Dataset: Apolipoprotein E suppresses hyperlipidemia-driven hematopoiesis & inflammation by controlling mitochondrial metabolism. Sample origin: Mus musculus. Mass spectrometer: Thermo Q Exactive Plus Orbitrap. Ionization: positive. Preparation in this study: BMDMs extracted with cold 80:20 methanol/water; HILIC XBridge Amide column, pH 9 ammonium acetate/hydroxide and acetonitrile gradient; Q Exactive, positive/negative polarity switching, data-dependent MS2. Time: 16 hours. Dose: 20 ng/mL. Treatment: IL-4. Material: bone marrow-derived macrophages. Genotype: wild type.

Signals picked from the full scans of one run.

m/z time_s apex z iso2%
764.5203 226 6.4e5 1 -
612.3870 226 5.5e5 - -
826.5949 226 5.1e5 - -
690.5428 226 4.5e5 - -
768.4932 226 4.2e5 1 -
81.5042 226 4.2e5 - -
704.5556 226 3.8e5 - -
742.5360 226 3.6e5 - -
702.5416 226 2.6e5 - -
244.0346 226 2.6e5 - -
131.0816 226 1.1e5 - -
702.5054 227 6.7e5 - -
868.6405 227 6.2e5 - -
716.5212 227 4.8e5 1 -
590.3745 227 4.4e5 - -
634.4000 227 4.3e5 - -
212.1646 227 3.9e5 - -
318.2275 227 3.8e5 - -
726.5039 227 3.3e5 1 -
84.5069 227 2.9e5 - -
230.1753 227 2.2e5 - -
468.1918 229 1.0e6 - -
285.2063 229 8.9e5 - -
267.1959 229 4.5e5 - -
304.2120 229 3.9e5 - -
332.2070 229 2.9e5 - -
517.3318 229 1.4e5 - -
656.4141 231 7.0e5 - -
700.4385 231 4.8e5 - -
690.4333 231 4.7e5 - -
689.5330 231 3.6e5 - -
705.5567 231 1.9e5 - -
400.3422 232 8.2e5 - -
645.3081 232 5.3e5 - -
482.3610 232 5.2e5 - -
656.3017 232 5.2e5 - -
646.5196 232 5.1e5 - -
645.4078 232 5.0e5 - -
661.1938 232 4.9e5 - -
658.4157 232 4.8e5 - -
